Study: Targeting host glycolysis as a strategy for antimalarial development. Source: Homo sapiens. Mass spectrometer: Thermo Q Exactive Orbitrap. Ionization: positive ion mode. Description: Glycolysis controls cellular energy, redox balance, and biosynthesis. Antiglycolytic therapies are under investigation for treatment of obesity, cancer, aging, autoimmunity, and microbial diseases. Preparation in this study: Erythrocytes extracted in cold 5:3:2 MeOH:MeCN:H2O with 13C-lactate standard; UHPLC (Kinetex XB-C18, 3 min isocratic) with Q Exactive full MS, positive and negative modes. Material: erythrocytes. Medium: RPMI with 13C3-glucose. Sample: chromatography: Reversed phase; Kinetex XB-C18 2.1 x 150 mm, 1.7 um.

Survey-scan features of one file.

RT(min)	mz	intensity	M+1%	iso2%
0.08	74.061	1.3e7	-	-
0.16	79.022	1.4e8	-	-
0.24	79.022	1.1e8	-	-
0.24	279.159	3.5e6	17	2
0.25	74.061	1.3e7	-	-
0.25	301.141	3.2e5	-	-
0.30	74.061	1.2e7	-	-
0.30	220.118	3.6e5	-	-
0.35	79.022	1.1e8	-	-
0.42	100.076	8.9e6	-	-
0.49	74.061	1.3e7	-	-
0.49	79.019	1.3e6	-	-
0.50	74.061	1.3e7	-	-
0.55	161.970	3.2e5	-	-
0.63	102.034	9.5e5	-	-
0.66	79.022	9.9e7	-	-
0.68	100.076	8.5e6	-	-
0.74	74.061	1.3e7	-	-
0.76	79.022	9.2e7	-	-
0.76	182.985	9.7e5	-	-
0.76	159.969	8.2e5	-	-
0.80	74.061	1.3e7	-	-
0.82	88.024	5.3e5	-	-
0.82	145.069	4.3e5	-	-
0.82	301.141	3.9e5	-	-
0.84	79.022	8.4e7	-	-
0.93	79.019	1.3e6	-	-
0.98	82.538	5.9e6	-	-
0.98	251.829	3.7e5	-	-
0.99	94.546	6.3e5	-	-
1.00	110.009	8.1e6	-	-
1.00	179.991	5.2e5	-	-
1.01	94.546	2.8e6	-	-
1.01	79.019	2.1e6	-	-
1.01	124.041	1.2e6	-	-
1.01	70.014	1.1e6	-	-
1.01	145.035	7.4e5	-	-
1.01	84.961	6.8e5	-	-
1.01	74.033	6.6e5	-	-
1.01	93.603	5.6e5	-	-
1.01	252.163	5.5e5	-	-
1.01	102.971	4.7e5	-	-
1.01	203.007	3.6e5	-	-
1.01	207.986	3.4e5	-	-
1.01	87.045	3.2e5	-	-
1.02	82.538	4.8e7	1	-
1.02	94.046	2.5e7	1	-
1.02	131.118	1.3e7	-	-
1.02	71.030	8.4e6	-	-
1.02	73.533	6.4e6	-	-
1.02	83.038	6.0e6	-	-
1.02	152.036	4.6e6	10	7
1.02	95.045	3.6e6	-	-
1.02	118.035	3.4e6	13	16
1.02	141.051	3.1e6	13	15
1.02	101.031	2.8e6	-	-
1.02	165.007	2.2e6	12	12
1.02	90.527	2.2e6	-	-
1.02	125.987	2.0e6	-	-
1.02	188.023	1.6e6	-	-
1.02	169.046	1.3e6	13	15
1.02	112.539	1.1e6	-	-
1.02	143.997	1.1e6	-	-
1.02	74.532	9.5e5	-	-
1.02	91.543	9.5e5	-	-
1.02	164.067	8.6e5	-	-
1.02	89.524	8.2e5	-	-
1.02	167.013	7.9e5	-	-
1.02	146.996	6.9e5	-	-
1.02	192.062	6.4e5	-	-
1.02	81.521	6.1e5	-	-
1.02	85.089	6.1e5	-	-
1.02	68.983	5.3e5	-	-
1.02	98.551	4.9e5	-	-
1.02	80.035	4.7e5	-	-
1.02	168.445	4.6e5	-	-
1.02	92.026	4.5e5	-	-
1.02	97.992	4.5e5	-	-
1.02	203.077	4.4e5	-	-
1.02	163.045	4.0e5	-	-
1.02	99.532	3.8e5	-	-
1.02	91.046	3.6e5	-	-
1.02	172.046	3.1e5	-	-
1.02	161.030	3.0e5	-	-
1.02	160.028	3.0e5	-	-
1.02	168.026	3.0e5	-	-
1.04	128.019	4.7e7	3	15
1.04	151.035	3.8e7	4	14
1.04	110.009	1.8e7	4	15
1.04	123.041	1.7e7	11	14
1.04	100.025	1.5e7	3	16
1.04	242.000	7.2e6	23	27
1.04	83.537	7.1e6	-	-
1.04	82.015	6.7e6	2	15
1.04	129.020	6.0e6	8	9
1.04	146.030	3.5e6	12	15
1.04	83.040	3.1e6	-	-
1.04	265.016	2.5e6	24	26
1.04	111.010	2.3e6	7	-
1.04	101.026	2.0e6	14	-
1.04	223.989	1.7e6	25	26
1.04	72.029	1.4e6	-	-
1.04	71.530	1.2e6	-	-
1.04	74.033	8.7e5	-	-
1.04	142.035	8.6e5	-	-
1.04	83.015	8.3e5	-	-
1.04	72.082	6.3e5	-	-
1.04	137.012	4.3e5	-	-
1.04	84.038	4.3e5	-	-
1.04	174.025	4.1e5	-	-
1.04	160.046	4.1e5	-	-
1.04	165.051	3.8e5	-	-
1.04	244.947	3.8e5	-	-
1.04	101.532	3.8e5	-	-
1.04	114.559	3.6e5	-	-
1.04	95.546	3.3e5	-	-
1.04	159.014	3.0e5	-	-
1.04	170.066	2.9e5	-	-
1.05	82.538	3.7e7	2	-
1.05	105.004	8.4e6	14	14
1.05	218.984	5.0e6	22	28
1.05	86.994	3.9e6	12	14
1.05	132.998	1.5e6	-	-
1.05	200.973	1.3e6	23	27
1.05	156.014	1.2e6	-	-
1.05	77.009	6.0e5	-	-
1.05	286.959	5.4e5	-	-
1.05	216.951	4.2e5	-	-
1.05	71.532	4.0e5	-	-
1.05	239.967	3.2e5	-	-
1.05	114.988	3.2e5	-	-
1.05	177.025	3.1e5	-	-
1.06	146.165	1.1e7	8	-
1.06	203.223	9.9e6	11	-
1.06	129.139	3.8e6	8	-
1.06	147.113	3.7e6	6	-
1.06	133.097	2.8e6	6	-
1.06	116.071	2.3e6	5	-
1.06	112.113	2.0e6	9	-
1.06	215.223	2.0e6	13	-
1.06	130.086	1.9e6	6	-
1.07	122.925	4.0e6	-	-
1.07	156.077	1.7e6	7	-
1.07	157.084	9.8e5	-	-
1.07	271.188	8.3e5	17	-
1.07	110.072	3.3e5	-	-
1.07	201.072	3.2e5	-	-
1.08	204.957	6.5e5	-	-
1.08	268.960	4.5e5	-	-
1.08	334.911	4.3e5	-	-
1.08	318.937	3.9e5	-	-
1.09	320.866	2.1e6	14	34
1.09	304.892	2.0e6	15	30
1.09	288.918	1.6e6	12	20
1.09	239.162	1.2e6	-	-
1.09	236.905	1.1e6	11	26
1.09	456.841	8.5e5	20	35
1.09	440.867	8.1e5	18	27
1.09	372.880	7.9e5	20	27
1.09	272.944	6.9e5	-	-
1.09	388.854	6.8e5	-	-
1.09	356.906	6.1e5	-	-
1.09	122.058	5.7e5	-	-
1.09	424.893	4.6e5	-	-
1.09	508.855	4.0e5	-	-
1.09	592.816	3.6e5	-	-
1.09	220.931	3.5e5	-	-
1.09	660.804	3.2e5	-	-
1.10	122.925	3.3e7	-	-
1.10	90.977	2.5e6	-	-
1.10	173.058	7.0e5	-	-
1.10	472.816	6.3e5	-	-
1.10	524.829	4.7e5	-	-
1.10	540.803	3.8e5	-	-
1.10	608.790	3.7e5	-	-
1.10	676.778	3.2e5	-	-
1.10	692.752	2.9e5	-	-
1.12	226.952	1.2e6	-	-
1.12	301.141	8.2e5	-	-
1.12	158.964	6.2e5	-	-
1.12	193.035	4.7e5	-	-
1.12	233.079	3.9e5	-	-
1.13	242.926	6.6e6	4	8
1.13	494.809	5.7e6	8	29
1.13	410.848	5.3e6	6	20
1.13	189.160	4.5e6	11	-
1.13	478.836	3.6e6	7	21
1.13	562.797	2.6e6	9	30
1.13	394.874	2.4e6	7	14
1.13	662.732	2.3e6	10	43
1.13	646.758	2.2e6	9	39
1.13	730.719	1.7e6	16	46
1.13	630.784	1.7e6	9	28
1.13	462.862	1.5e6	-	-
1.13	546.823	1.5e6	9	21
1.13	714.746	1.4e6	-	-
1.13	814.681	1.2e6	24	52
1.13	798.707	1.2e6	-	-
1.13	782.733	8.9e5	-	-
1.13	698.772	8.8e5	13	30
1.13	830.655	7.8e5	-	-
1.13	614.810	7.7e5	-	-
1.13	882.668	7.0e5	-	-
1.13	158.165	6.5e5	-	-
1.13	378.900	6.3e5	-	-
1.13	866.694	6.3e5	-	-
1.13	716.744	5.8e5	-	-
1.13	800.705	5.7e5	-	-
1.13	530.849	5.6e5	-	-
1.13	209.009	5.1e5	-	-
1.13	310.913	4.9e5	-	-
1.13	766.759	4.8e5	-	-
1.13	850.720	4.3e5	-	-
1.13	682.798	3.8e5	-	-
1.13	884.667	3.8e5	-	-
1.13	446.888	3.7e5	-	-
1.13	223.025	3.5e5	-	-
1.13	784.732	3.4e5	-	-
1.14	122.925	6.0e7	1	16
1.14	274.873	3.2e7	4	22
1.14	290.847	1.9e7	3	29
1.14	258.899	1.7e7	4	14
1.14	206.886	1.4e7	-	-
1.14	190.912	9.7e6	-	-
1.14	426.822	6.8e6	5	29
1.14	510.784	5.4e6	8	37
1.14	342.861	4.5e6	5	21
1.14	358.835	4.4e6	4	29
1.14	442.796	4.2e6	6	36
1.14	578.771	3.1e6	7	36
1.14	526.757	3.0e6	7	40
1.14	208.884	3.0e6	-	-
1.14	106.951	2.8e6	-	-
1.14	326.887	2.2e6	-	-
1.14	594.745	2.1e6	-	-
1.14	174.938	1.8e6	-	-
1.14	746.693	1.4e6	16	48
1.14	192.910	1.4e6	-	-
1.14	678.706	1.3e6	-	-
1.14	458.770	1.2e6	-	-
1.14	596.743	9.7e5	-	-
1.14	610.719	8.7e5	-	-
1.14	542.731	8.4e5	-	-
1.14	680.704	7.7e5	-	-
1.14	374.809	7.6e5	-	-
1.14	762.667	6.5e5	-	-
1.14	294.843	6.0e5	-	-
1.14	235.057	5.2e5	-	-
1.14	832.653	5.2e5	-	-
1.14	460.768	5.0e5	-	-
1.14	251.031	5.0e5	-	-
1.14	278.869	4.6e5	-	-
1.14	544.729	4.5e5	-	-
1.14	694.680	4.3e5	-	-
1.14	612.717	4.2e5	-	-
1.14	764.665	4.0e5	-	-
1.14	166.951	3.8e5	-	-
1.14	126.921	3.7e5	-	-
1.14	846.629	3.5e5	-	-
1.14	328.885	3.2e5	-	-
1.14	514.780	3.0e5	-	-
1.14	284.137	3.0e5	-	-
1.14	216.015	3.0e5	-	-
1.14	696.678	3.0e5	-	-
1.14	376.806	2.9e5	-	-
1.15	383.005	9.4e6	-	-
1.15	398.979	9.2e6	-	-
1.15	466.967	5.4e6	-	-
1.15	450.992	4.8e6	-	-
1.15	236.080	3.2e6	10	-
1.15	317.115	2.9e6	19	8
1.15	400.977	2.3e6	-	-
1.15	357.250	2.2e6	16	-
1.15	482.941	2.2e6	-	-
1.15	435.019	1.7e6	-	-
1.15	84.912	1.4e6	-	-
1.15	287.162	1.3e6	-	-
1.15	468.964	1.2e6	-	-
1.15	255.136	1.0e6	14	-
1.15	213.075	9.0e5	-	-
1.15	86.909	6.2e5	-	-
1.15	245.079	4.3e5	-	-
1.15	246.182	3.8e5	-	-
1.15	220.106	3.6e5	-	-
1.15	253.120	3.4e5	-	-
1.15	197.101	2.9e5	-	-
1.17	277.062	3.9e8	8	10
1.17	261.088	1.3e8	8	4
1.17	315.018	7.2e7	8	16
1.17	299.044	5.0e7	9	9
1.17	104.108	2.8e7	5	-
1.17	283.070	7.6e6	8	-
1.17	591.072	5.3e6	-	-
1.17	575.098	5.2e6	-	-
1.17	222.988	4.5e6	-	-
1.17	179.128	4.3e6	-	-
1.17	296.066	3.8e6	-	-
1.17	367.031	3.8e6	-	-
1.17	207.014	3.0e6	-	-
1.17	537.143	2.9e6	-	-
1.17	553.116	2.6e6	-	-
1.17	559.124	2.5e6	20	-
1.17	281.056	1.1e6	-	-
1.17	208.973	1.1e6	-	-
1.17	351.057	8.4e5	-	-
1.17	198.124	7.7e5	-	-
1.17	69.265	7.2e5	-	-
1.17	192.999	6.6e5	-	-
1.17	224.987	5.9e5	-	-
1.17	181.962	5.0e5	-	-
1.17	374.937	3.9e5	-	-
1.17	165.988	3.1e5	-	-
1.18	239.106	4.5e8	8	4
1.18	477.205	6.5e7	19	7
1.18	162.113	3.8e7	7	-
1.18	515.161	1.5e7	20	14
1.18	385.175	1.1e7	-	-
1.18	499.187	1.1e7	17	-
1.18	175.119	8.1e6	6	-
1.18	185.032	7.0e6	-	-
1.18	169.058	4.7e6	-	-
1.18	240.104	2.6e6	-	-
1.18	200.068	2.0e6	-	-
1.18	185.129	1.6e6	-	-
1.18	280.092	1.5e6	-	-
1.18	184.095	1.3e6	-	-
1.18	521.169	1.3e6	-	-
1.18	716.306	8.3e5	-	-
1.18	155.043	7.9e5	-	-
1.18	151.048	7.8e5	-	-
1.18	369.250	5.9e5	-	-
1.18	241.008	5.7e5	-	-
1.18	171.017	5.5e5	-	-
1.19	156.042	5.9e7	6	-
1.19	206.063	5.4e7	-	-
1.19	203.053	5.0e7	6	-
1.19	147.076	3.9e7	6	-
1.19	79.022	3.4e7	-	-
1.19	222.037	3.3e7	-	-
1.19	219.027	3.0e7	7	7
1.19	130.050	2.7e7	7	-
1.19	140.068	2.5e7	-	-
1.19	90.056	9.9e6	-	-
1.19	119.090	9.4e6	-	-
1.19	74.061	6.3e6	-	-
1.19	114.067	4.6e6	-	-
1.19	120.066	4.2e6	-	-
1.19	176.103	3.6e6	-	-
1.19	133.061	3.6e6	-	-
1.19	106.050	3.1e6	-	-
1.19	159.077	2.9e6	-	-
1.19	224.035	2.4e6	-	-
1.19	242.642	2.2e6	24	-
1.19	149.023	2.2e6	-	-
1.19	160.097	1.9e6	-	-
1.19	230.114	1.6e6	-	-
1.19	76.040	1.5e6	-	-
1.19	113.108	1.4e6	-	-
1.19	258.110	1.2e6	-	-
1.19	263.074	1.1e6	-	-
1.19	101.072	8.1e5	-	-
1.19	86.061	6.7e5	-	-
1.19	114.055	6.4e5	-	-
1.19	163.978	6.3e5	-	-
1.19	87.056	4.9e5	-	-
1.19	279.159	4.9e5	-	-
1.19	70.066	3.4e5	-	-
1.20	132.077	4.7e8	4	-
1.20	146.118	1.7e7	7	-
1.20	129.066	1.6e7	-	-
1.20	170.033	7.3e6	-	-
1.20	133.074	5.1e6	-	-
1.20	154.059	2.3e6	-	-
1.20	293.063	2.1e6	-	-
1.20	249.156	1.8e6	-	-
1.20	244.079	1.8e6	-	-
1.20	136.048	1.5e6	-	-
1.20	104.071	1.3e6	-	-
1.20	279.048	1.2e6	-	-
1.20	422.106	9.7e5	-	-
1.20	152.022	7.0e5	-	-
1.20	191.103	5.0e5	-	-
1.21	116.071	4.0e7	6	-
1.21	204.123	3.8e7	10	-
1.21	160.133	1.4e7	9	-
1.21	192.160	3.4e6	-	-
1.21	260.053	3.1e6	-	-
1.21	370.175	1.9e6	-	-
1.21	184.090	1.6e6	-	-
1.21	170.081	1.2e6	-	-
1.21	207.989	8.3e5	-	-
1.21	172.133	6.9e5	-	-
1.21	152.071	5.4e5	-	-
1.22	101.004	2.2e8	2	5
1.22	132.102	1.5e8	7	-
1.22	86.097	4.4e7	5	-
1.22	366.179	4.3e7	38	-
1.22	123.056	4.1e7	6	-
1.22	116.977	3.8e7	3	8
1.22	366.012	3.0e7	106	-
